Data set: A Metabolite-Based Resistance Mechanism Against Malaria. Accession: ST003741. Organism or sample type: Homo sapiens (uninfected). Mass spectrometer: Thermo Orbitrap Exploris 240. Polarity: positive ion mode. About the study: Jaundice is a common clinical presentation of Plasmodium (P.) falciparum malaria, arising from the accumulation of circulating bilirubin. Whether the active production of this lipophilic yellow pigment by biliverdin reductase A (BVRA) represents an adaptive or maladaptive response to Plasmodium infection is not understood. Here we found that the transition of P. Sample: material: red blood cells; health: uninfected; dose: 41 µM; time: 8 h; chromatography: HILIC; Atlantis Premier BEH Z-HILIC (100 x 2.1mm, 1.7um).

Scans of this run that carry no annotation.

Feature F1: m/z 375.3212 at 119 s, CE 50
- MAJOR: 60.3444, 66.5932, 88.9285, 118.3099, 144.7190, 228.3971, 282.8226, 328.3176

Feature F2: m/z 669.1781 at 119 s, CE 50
- MAJOR: 112.9160, 151.8582, 315.0051, 616.1738

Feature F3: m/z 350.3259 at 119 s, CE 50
- MAJOR: 52.1864, 64.7953, 82.0138, 82.2626, 91.2405, 95.5804, 100.5718, 132.2679

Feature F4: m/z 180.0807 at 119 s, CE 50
- MINOR: 44.9793, 109.0448, 173.9473
- MAJOR: 55.0543, 61.0017, 73.0779, 77.0098, 87.0262, 89.9999, 108.0109, 133.0720, 162.0574, 180.0814

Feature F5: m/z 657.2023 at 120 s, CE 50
- MAJOR: 100.2205, 137.0358, 228.4355, 290.4694, 328.6113, 445.4701

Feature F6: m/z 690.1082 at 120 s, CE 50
- MAJOR: 141.1012, 220.0866, 498.1505, 545.9276, 557.1616, 616.1790, 639.6851

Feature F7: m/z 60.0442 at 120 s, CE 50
- MINOR: 42.0338
- MAJOR: 43.0178, 60.0443

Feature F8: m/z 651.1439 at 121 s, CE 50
- MAJOR: 86.9843, 86.9910, 482.1236, 483.1293, 497.1447, 498.1490, 541.1270, 542.1389, 557.1625, 615.1695, 616.1708, 651.1482

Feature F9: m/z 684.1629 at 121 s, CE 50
- MAJOR: 92.0283, 109.1083, 197.9310, 217.0571, 237.9621, 395.3942, 498.1469, 521.1405, 594.1679, 638.1582, 656.1727

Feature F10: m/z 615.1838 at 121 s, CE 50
- MINOR: 137.0050, 143.8557, 286.8667, 466.7303, 467.1089, 481.1256, 483.1324, 495.1442, 555.1652
- MAJOR: 482.1324, 496.1487, 497.1552, 498.1512, 556.1699, 557.1593, 615.1830

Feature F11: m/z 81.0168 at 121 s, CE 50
- MINOR: 63.0064
- MAJOR: 65.9935, 81.0169

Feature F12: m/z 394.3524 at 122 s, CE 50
- MAJOR: 57.7497, 92.7566, 155.3677, 240.1551

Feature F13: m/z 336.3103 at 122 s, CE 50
- MAJOR: 53.6922, 71.4031, 326.4932

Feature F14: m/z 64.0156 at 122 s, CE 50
- MAJOR: 56.4026

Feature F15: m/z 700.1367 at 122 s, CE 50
- MAJOR: 103.0281, 215.1503, 450.4392, 624.1769

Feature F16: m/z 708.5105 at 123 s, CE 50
- MAJOR: 214.8819, 327.0769, 383.1410, 425.9296, 439.2004, 495.2644, 551.3300, 607.3925

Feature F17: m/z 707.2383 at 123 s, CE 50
- MAJOR: 104.0615, 183.1462, 278.0658, 348.9446, 395.1666

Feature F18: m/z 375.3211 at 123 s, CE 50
- MAJOR: 50.8847, 69.3848, 77.1934, 93.9495, 114.8008, 320.1405

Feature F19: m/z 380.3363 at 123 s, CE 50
- MAJOR: 81.2666, 82.0655, 118.0658, 264.2683, 279.4095

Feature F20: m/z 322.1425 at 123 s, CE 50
- MAJOR: 60.0806, 70.3656, 94.4277, 104.5657, 130.0868, 199.0168, 269.5426

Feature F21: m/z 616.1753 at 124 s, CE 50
- MINOR: 467.0947, 468.1018, 469.1105, 470.1183, 481.1096, 482.1182, 484.1322, 496.1342
- MAJOR: 483.1261, 497.1416, 498.1495, 557.1625, 616.1755

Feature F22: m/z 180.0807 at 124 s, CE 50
- MAJOR: 53.8940, 55.0542, 73.0779, 77.9499, 87.0261, 88.0543, 159.8007, 162.0573, 180.0809

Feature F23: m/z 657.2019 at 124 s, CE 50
- MAJOR: 79.6331, 146.8398, 391.7271

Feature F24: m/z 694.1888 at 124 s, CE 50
- MAJOR: 200.9261, 275.2402, 313.0108, 348.9606, 497.1440, 498.1473, 557.1706, 616.1800

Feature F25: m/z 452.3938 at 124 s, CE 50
- MAJOR: 59.4943, 62.6017, 89.0596, 129.2665, 312.1153, 363.9804

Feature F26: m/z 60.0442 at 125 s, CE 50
- MINOR: 42.0338
- MAJOR: 43.0178, 60.0443

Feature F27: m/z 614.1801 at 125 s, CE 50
- MINOR: 157.8356, 465.1010, 466.1064, 482.1390, 492.0946, 494.1352, 496.2267, 555.2789, 608.8244
- MAJOR: 480.1218, 481.1303, 495.1477, 496.1549, 555.1678, 614.1812

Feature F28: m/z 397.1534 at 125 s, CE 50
- MAJOR: 51.0740, 70.6193, 85.6986, 100.1518, 100.2388, 184.3602

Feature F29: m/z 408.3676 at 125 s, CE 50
- MAJOR: 66.6963, 78.3674, 87.4076, 89.0597, 94.6021, 155.4913, 163.7626, 165.4439, 304.2495

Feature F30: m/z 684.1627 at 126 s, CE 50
- MAJOR: 120.0320, 449.0870, 498.1512, 520.4359, 521.1418, 594.1698, 605.8308, 612.1796, 618.2357, 638.1557, 656.1727

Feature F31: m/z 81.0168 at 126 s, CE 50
- MINOR: 48.7861, 56.1835, 63.0064
- MAJOR: 65.9935, 81.0169

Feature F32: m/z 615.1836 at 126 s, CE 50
- MINOR: 67.0020, 385.4331, 467.1104, 481.1246, 483.1322, 495.1448
- MAJOR: 482.1311, 496.1506, 497.1565, 498.1516, 556.1716, 557.1656, 615.1841

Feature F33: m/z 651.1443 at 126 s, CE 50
- MAJOR: 144.1068, 179.8075, 256.0001, 465.9742, 482.1198, 483.1232, 488.9198, 497.1461, 498.1537, 542.1401, 556.1499, 557.1610, 592.1370, 615.1653, 651.1432

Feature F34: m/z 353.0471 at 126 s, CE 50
- MAJOR: 58.0209, 72.0687, 158.9996, 219.1480, 226.9278, 271.0760, 273.0879, 353.0479

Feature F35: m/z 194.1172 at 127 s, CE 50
- MAJOR: 58.0652, 135.0439, 191.1268, 194.1172

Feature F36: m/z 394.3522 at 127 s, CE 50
- MAJOR: 87.1236, 89.9806, 134.0973, 298.2517, 312.8305, 323.2591, 394.3496

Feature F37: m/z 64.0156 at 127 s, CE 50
- MAJOR: 44.9034, 58.0377

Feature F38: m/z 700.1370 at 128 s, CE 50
- MAJOR: 90.5812, 121.1493, 175.4152, 228.4162, 605.4679

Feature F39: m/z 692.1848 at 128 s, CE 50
- MAJOR: 400.3855, 441.8895, 483.1305, 497.1425, 498.1516, 557.1645, 616.1765, 655.7119, 664.7746

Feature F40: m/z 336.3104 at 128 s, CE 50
- MAJOR: 54.9135, 57.0732, 57.9280, 82.9362, 239.1442, 304.3418
